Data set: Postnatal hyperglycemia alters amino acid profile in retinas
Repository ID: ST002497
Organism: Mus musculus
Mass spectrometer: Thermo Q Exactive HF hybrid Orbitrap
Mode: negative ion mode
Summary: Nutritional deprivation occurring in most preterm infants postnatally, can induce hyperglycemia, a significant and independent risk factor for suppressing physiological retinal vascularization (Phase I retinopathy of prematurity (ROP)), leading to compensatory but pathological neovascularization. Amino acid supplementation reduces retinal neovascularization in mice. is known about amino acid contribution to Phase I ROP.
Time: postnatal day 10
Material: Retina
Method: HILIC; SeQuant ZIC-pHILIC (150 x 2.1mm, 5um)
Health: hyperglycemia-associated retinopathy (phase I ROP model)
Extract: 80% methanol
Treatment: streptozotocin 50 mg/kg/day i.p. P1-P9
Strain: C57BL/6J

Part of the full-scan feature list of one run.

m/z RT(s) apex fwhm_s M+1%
330.9185 614 2.5e5 11 23
130.9561 614 2.0e5 15 -
242.0334 614 1.7e5 11 -
191.0188 616 1.1e6 18 6
217.0476 617 2.9e6 11 5
226.0118 617 8.5e5 22 -
146.0447 617 7.6e5 11 4
308.0983 617 6.7e5 11 12
117.0181 617 2.2e5 17 -
245.0063 617 1.6e5 22 7
96.9510 617 1.6e5 7 -
226.9957 619 1.8e7 23 6
170.8321 619 1.5e6 25 5
208.9850 619 9.8e5 23 -
168.8352 619 9.3e5 25 -
173.0081 619 6.4e5 21 7
142.9974 619 6.1e5 25 5
99.0075 619 5.8e5 36 4
210.9821 619 3.4e5 23 -
228.0086 619 3.0e5 21 -
111.0075 620 4.0e5 53 -
115.0025 621 2.5e5 24 4
197.8070 621 1.7e5 26 -
181.0708 626 7.1e5 18 6
275.0536 626 2.1e5 21 9
102.0548 629 4.6e5 15 3
90.9701 631 2.7e5 32 -
172.9569 631 2.3e5 13 -
123.9009 632 3.4e5 44 -
172.0718 632 2.0e5 17 7
112.9866 632 1.9e5 54 -
195.0501 634 2.4e6 13 6
71.0126 634 1.8e5 89 -
165.0393 638 9.7e5 16 4
254.0149 638 6.8e5 20 6
181.0279 639 5.2e5 20 4
368.0373 639 2.8e5 15 9
382.5500 639 2.4e5 15 4
383.0462 639 1.9e5 17 15
189.0032 641 2.2e5 15 7
538.0828 642 3.1e5 11 19
209.0295 644 2.5e5 22 8
693.1195 644 2.2e5 10 26
346.0552 645 1.2e7 16 11
147.0287 645 5.0e5 30 5
347.0528 645 1.7e5 16 -
130.0499 648 8.4e5 7 5
294.0286 648 1.9e5 16 9
202.0712 650 1.9e5 15 8
118.0497 651 4.4e6 13 3
310.0776 651 7.1e5 13 13
123.0602 651 5.1e5 13 -
292.0671 651 3.1e5 13 10
139.9834 651 1.6e5 15 -
318.0955 653 2.4e6 13 8
171.0053 653 1.0e6 15 3
142.9974 653 2.7e5 15 -
197.0211 653 2.3e5 15 -
256.0951 654 2.8e5 15 -
328.0782 654 2.3e5 10 17
346.0887 654 2.2e5 12 13
165.0182 655 8.6e6 16 7
154.0611 655 5.0e6 17 5
121.0283 655 1.3e6 15 6
387.1649 655 8.8e5 12 13
106.0398 655 2.2e5 6 -
163.0723 657 7.3e5 17 -
283.1132 657 3.9e5 15 9
196.0276 657 2.8e5 21 -
88.0391 658 3.9e7 17 3
130.0609 658 3.3e7 15 4
261.1312 658 2.6e6 12 9
392.2010 658 7.3e5 10 13
152.0430 658 4.9e5 18 5
241.0113 658 1.5e5 15 -
112.0504 660 8.7e5 17 3
131.0580 660 3.0e5 15 7
88.0543 661 4.1e5 11 -
88.0245 661 3.6e5 6 5
130.0348 661 2.3e5 9 6
662.1025 663 3.4e5 18 -
130.0878 663 2.5e5 8 -
341.0510 664 3.6e5 11 17
190.0347 664 2.2e5 50 -
175.0645 666 8.7e5 8 9
174.9808 666 8.4e5 5 7
367.0515 666 4.5e5 17 16
125.0094 666 2.6e5 5 -
115.0025 668 1.2e6 14 4
174.0161 668 1.1e6 24 -
124.0307 668 2.5e5 11 -
79.9560 668 1.8e5 7 -
365.0357 668 1.8e5 14 20
175.0236 669 1.3e8 15 7
351.0564 669 1.4e7 13 14
87.0075 669 1.7e6 14 3
385.0622 669 1.8e5 14 12
197.0058 669 1.6e5 11 -
174.9806 671 5.7e5 9 11
300.0390 674 6.1e6 16 8
